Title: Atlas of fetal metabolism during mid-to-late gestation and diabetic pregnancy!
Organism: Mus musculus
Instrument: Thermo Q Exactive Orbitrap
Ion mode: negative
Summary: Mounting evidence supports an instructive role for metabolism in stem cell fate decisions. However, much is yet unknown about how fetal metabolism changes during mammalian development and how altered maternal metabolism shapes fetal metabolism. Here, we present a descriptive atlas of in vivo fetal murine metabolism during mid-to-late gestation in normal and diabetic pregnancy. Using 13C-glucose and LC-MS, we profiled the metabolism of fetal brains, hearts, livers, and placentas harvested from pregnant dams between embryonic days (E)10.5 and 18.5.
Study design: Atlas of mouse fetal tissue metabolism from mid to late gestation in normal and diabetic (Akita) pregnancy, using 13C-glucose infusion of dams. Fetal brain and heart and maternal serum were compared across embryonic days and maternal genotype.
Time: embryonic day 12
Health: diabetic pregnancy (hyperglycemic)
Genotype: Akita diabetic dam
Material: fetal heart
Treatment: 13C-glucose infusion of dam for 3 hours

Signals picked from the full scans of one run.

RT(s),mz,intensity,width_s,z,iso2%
50,101.0591,3.5e5,51,-,-
83,883.5301,1.2e6,20,1,-
83,857.5141,3.9e5,14,-,-
86,653.2978,3.2e6,25,1,9
86,885.5445,1.6e6,17,1,16
86,971.5677,1.4e6,11,1,-
86,681.2924,1.0e6,19,1,-
86,485.1562,7.3e5,25,1,-
86,564.3410,5.9e5,22,-,-
86,77.4777,5.9e5,14,-,-
86,764.5196,4.3e5,17,-,-
86,326.1456,4.1e5,22,-,-
86,762.5039,4.1e5,25,-,-
86,892.5649,3.9e5,28,-,-
86,381.2294,3.7e5,30,-,-
86,747.5129,3.3e5,20,-,-
86,748.5227,3.0e5,25,-,-
86,428.2062,2.7e5,19,-,-
89,485.2797,3.1e8,25,1,6
89,547.2799,7.2e7,22,1,7
89,311.1671,3.2e7,22,1,4
89,325.1825,3.0e7,22,1,5
89,339.1980,1.9e7,25,1,4
89,697.2877,1.3e7,19,1,9
89,255.1851,2.2e6,19,1,-
89,842.5510,1.4e6,33,1,-
89,470.2544,1.3e6,17,-,-
89,818.5511,1.2e6,33,-,-
89,255.2797,1.1e6,36,-,-
89,866.5507,9.1e5,30,1,-
89,469.2470,7.8e5,19,-,-
89,868.5658,7.5e5,33,1,-
89,303.2316,7.3e5,19,-,-
89,121.3207,7.1e5,25,-,-
89,303.1980,6.2e5,25,-,-
89,297.2784,5.2e5,22,-,-
89,323.1671,5.1e5,22,-,-
89,321.1722,5.0e5,25,-,-
89,484.9902,4.9e5,11,-,-
89,870.5805,4.3e5,28,1,-
89,890.5505,4.1e5,22,-,-
89,337.2037,4.0e5,25,-,-
89,840.5349,4.0e5,19,-,-
89,183.0094,3.7e5,22,-,-
89,565.3454,3.6e5,8,-,-
89,337.1823,3.4e5,22,-,-
89,297.0459,2.8e5,19,-,-
89,353.2137,2.7e5,11,-,-
89,678.2938,2.6e5,22,-,-
89,283.3276,2.6e5,24,-,-
91,255.2315,5.1e8,22,1,1
91,283.2628,1.7e8,25,1,2
91,265.1466,3.9e7,19,1,4
91,281.2473,1.3e7,22,1,-
91,297.1514,1.1e7,22,1,5
91,293.1778,1.0e7,22,1,5
91,357.2991,4.6e6,27,1,-
91,384.3100,1.8e6,27,1,-
91,298.2371,1.8e6,19,1,-
91,308.2942,1.5e6,27,1,-
91,356.2788,1.4e6,27,1,-
91,227.2365,1.3e6,16,-,-
91,483.2736,1.2e6,22,1,-
91,400.3043,1.2e6,27,-,-
91,485.3981,1.2e6,16,1,-
91,313.0771,1.1e6,19,-,-
91,227.2100,1.0e6,11,-,-
91,613.5379,8.2e5,16,-,-
91,135.0428,8.1e5,8,-,-
91,844.5643,7.9e5,30,1,-
91,792.5357,7.8e5,33,1,-
91,321.2089,6.5e5,17,-,-
91,820.5655,6.5e5,33,1,-
91,307.1931,6.3e5,22,-,-
91,311.2939,6.1e5,28,-,-
91,267.2315,5.8e5,16,-,-
91,275.1671,5.8e5,22,-,-
91,401.3248,5.6e5,22,-,-
91,326.2686,5.2e5,30,-,-
91,327.2313,5.1e5,19,-,-
91,511.4704,5.0e5,11,-,-
91,309.1517,4.9e5,14,-,-
91,336.3254,4.6e5,27,-,-
91,816.5350,4.6e5,30,-,-
91,485.1414,4.2e5,14,-,-
91,431.3354,4.1e5,27,-,-
91,510.2823,4.0e5,19,-,-
91,335.1510,3.9e5,28,-,-
91,871.4630,3.2e5,16,-,-
91,473.2789,2.8e5,14,-,-
91,738.5043,2.8e5,27,-,-
94,227.2002,2.0e8,19,1,1
94,447.1319,1.4e7,19,1,-
94,449.1481,5.9e6,19,1,-
94,241.2158,4.7e6,19,1,-
94,297.2419,3.9e6,19,1,8
94,255.2175,2.9e6,22,-,-
94,269.2109,2.9e6,19,1,-
94,269.2475,2.8e6,25,1,-
94,213.1844,2.6e6,16,1,-
